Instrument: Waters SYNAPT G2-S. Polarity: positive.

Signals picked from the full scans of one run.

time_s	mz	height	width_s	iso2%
6	809.738	1.8e3	6	-
6	716.438	1.8e3	9	-
8	1058.288	2.2e3	11	-
10	869.680	4.9e3	8	-
10	983.257	3.3e3	8	-
10	666.637	2.4e3	15	-
11	1059.264	4.4e3	10	-
11	584.471	2.4e3	12	-
11	803.629	2.3e3	8	-
11	874.725	2.1e3	14	-
11	835.756	2.1e3	7	-
11	684.567	1.9e3	10	-
11	795.720	1.9e3	5	-
13	719.525	2.4e3	7	-
13	853.560	2.3e3	12	-
13	1020.775	1.5e3	7	-
14	822.745	3.8e3	7	-
14	1055.276	2.9e3	6	-
14	520.330	2.1e3	20	-
14	983.834	1.6e3	10	-
15	521.307	2.8e3	7	-
15	881.695	2.6e3	10	-
15	721.482	2.2e3	7	-
15	924.745	1.9e3	8	-
17	485.356	2.2e3	5	-
17	465.208	1.8e3	11	-
17	908.542	1.6e3	6	-
17	476.304	1.5e3	6	-
18	755.237	2.6e3	6	-
18	674.501	2.3e3	14	-
18	708.126	2.0e3	14	-
18	534.346	2.0e3	6	-
18	919.703	1.7e3	9	-
19	789.636	3.9e3	6	-
19	974.123	2.2e3	13	-
20	733.514	2.2e3	18	-
21	722.512	4.0e3	11	-
22	663.529	6.4e3	8	-
22	441.321	6.2e3	5	-
22	413.264	5.2e3	14	-
22	621.392	5.2e3	8	-
22	1001.515	4.0e3	10	-
22	635.417	3.2e3	7	-
22	734.533	3.1e3	28	-
22	705.510	2.9e3	24	-
22	720.516	2.9e3	29	-
22	591.384	2.6e3	8	-
22	661.460	2.4e3	22	-
22	585.355	2.2e3	12	-
22	421.183	2.1e3	10	-
23	608.386	4.5e3	7	-
25	140.002	3.2e3	5	-
25	331.236	3.2e3	7	-
26	156.042	6.8e3	5	-
26	285.004	6.7e3	5	-
26	260.960	3.6e3	6	-
26	664.532	2.8e3	7	-
26	289.068	2.1e3	4	-
27	867.678	6.0e3	9	-
27	393.150	5.7e3	4	-
27	929.717	4.5e3	9	-
27	787.616	4.3e3	10	-
27	839.645	3.9e3	5	-
27	971.725	2.6e3	18	-
27	747.549	2.5e3	19	-
28	883.707	6.7e3	9	-
28	899.737	6.3e3	4	-
28	870.698	6.0e3	7	-
28	813.637	5.8e3	6	-
28	818.665	5.6e3	4	-
28	985.704	3.9e3	12	-
28	828.652	3.7e3	9	-
28	853.663	3.6e3	8	-
28	943.697	2.9e3	5	-
28	1076.223	2.8e3	5	-
28	893.688	2.8e3	5	-
28	833.681	2.3e3	4	-
29	1099.239	6.0e3	18	-
29	885.723	5.7e3	6	-
29	789.628	5.2e3	9	-
29	923.737	4.2e3	5	-
29	897.732	3.7e3	12	-
29	898.730	3.5e3	5	-
29	775.610	2.7e3	12	-
29	373.122	2.1e3	5	-
30	985.847	4.6e3	4	-
30	956.804	3.7e3	4	-
30	633.432	3.6e3	5	-
30	745.543	2.9e3	15	-
30	868.684	2.7e3	8	-
30	869.551	2.3e3	10	-
31	779.147	6.6e3	7	-
31	957.496	6.4e3	8	-
31	277.068	6.3e3	14	-
31	969.646	6.1e3	5	-
31	853.165	6.0e3	7	66
31	749.513	6.0e3	5	-
31	780.147	5.8e3	7	-
31	232.002	5.5e3	5	-
31	869.441	5.1e3	9	-
31	781.146	5.0e3	6	-
31	499.150	4.9e3	13	-
31	837.570	4.8e3	7	-
31	677.461	4.8e3	6	-
31	765.505	4.6e3	6	-
31	441.295	4.5e3	7	-
31	521.306	4.5e3	11	-
31	437.205	4.4e3	9	-
31	281.050	4.3e3	7	-
31	1061.553	4.0e3	5	-
31	809.534	4.0e3	8	-
31	210.087	4.0e3	11	-
31	372.657	3.9e3	5	-
31	1081.255	3.9e3	14	-
31	1149.604	3.8e3	6	-
31	1017.526	3.7e3	9	-
31	693.336	3.7e3	8	-
31	706.503	3.7e3	19	-
31	853.558	3.6e3	15	-
31	1001.202	3.5e3	8	-
31	897.588	3.5e3	5	-
31	737.360	3.5e3	11	-
31	809.414	3.5e3	5	-
31	355.069	3.4e3	6	-
31	929.473	3.4e3	8	-
31	853.428	3.3e3	14	-
31	351.099	3.3e3	7	-
31	957.682	3.3e3	16	-
31	533.342	3.3e3	5	-
31	577.368	3.2e3	7	-
31	811.514	3.1e3	9	-
31	834.233	3.1e3	7	-
31	677.329	3.1e3	10	-
31	545.378	3.0e3	10	-
31	637.392	3.0e3	7	-
31	1015.670	2.9e3	15	-
31	249.064	2.9e3	10	-
31	304.082	2.7e3	20	-
31	621.393	2.7e3	7	-
31	589.403	2.6e3	28	-
31	501.352	2.5e3	8	-
31	465.207	2.5e3	7	-
31	617.438	2.5e3	13	-
31	563.204	2.5e3	7	-
31	421.181	2.4e3	5	-
31	782.390	2.4e3	10	-
31	259.079	2.4e3	12	-
31	431.126	2.4e3	12	-
31	509.234	2.3e3	7	-
31	1106.584	2.3e3	7	-
31	189.043	2.3e3	8	-
31	561.258	2.3e3	12	-
31	503.105	2.2e3	6	-
31	885.449	2.2e3	24	-
31	941.611	2.2e3	17	-
31	985.629	2.1e3	22	-
31	737.480	1.9e3	11	-
32	1089.567	6.9e3	5	-
32	925.617	6.8e3	13	-
32	243.083	6.8e3	9	-
32	262.033	6.7e3	6	-
32	417.125	6.5e3	14	-
32	1133.597	5.9e3	3	-
32	666.636	5.8e3	3	-
32	175.988	5.7e3	11	-
32	542.563	5.7e3	6	-
32	1001.515	5.5e3	8	-
32	1073.692	5.3e3	4	-
32	927.187	5.1e3	6	88
32	941.483	5.0e3	4	-
32	985.643	4.9e3	5	-
32	825.415	4.8e3	7	-
32	1045.542	4.8e3	5	-
32	897.455	4.7e3	6	-
32	881.594	4.6e3	14	-
32	229.103	4.5e3	5	-
32	579.349	3.8e3	8	-
32	691.488	3.5e3	14	-
32	1029.659	3.3e3	13	-
32	405.223	3.2e3	8	-
32	680.399	2.9e3	9	-
32	375.077	2.8e3	15	-
32	765.387	2.8e3	8	-
32	264.029	2.8e3	7	-
32	914.470	2.8e3	15	-
32	523.302	2.7e3	9	-
32	731.520	2.6e3	18	-
32	813.628	2.6e3	6	-
32	677.084	2.5e3	9	-
32	943.684	2.4e3	9	-
32	805.064	2.3e3	21	-
32	517.346	2.3e3	6	-
32	731.534	2.2e3	8	-
32	637.381	2.2e3	20	-
32	387.099	2.1e3	16	-
32	773.600	2.0e3	8	-
33	638.568	5.3e3	3	-
33	511.248	4.8e3	4	-
33	333.094	4.6e3	12	-
33	177.987	4.3e3	3	-
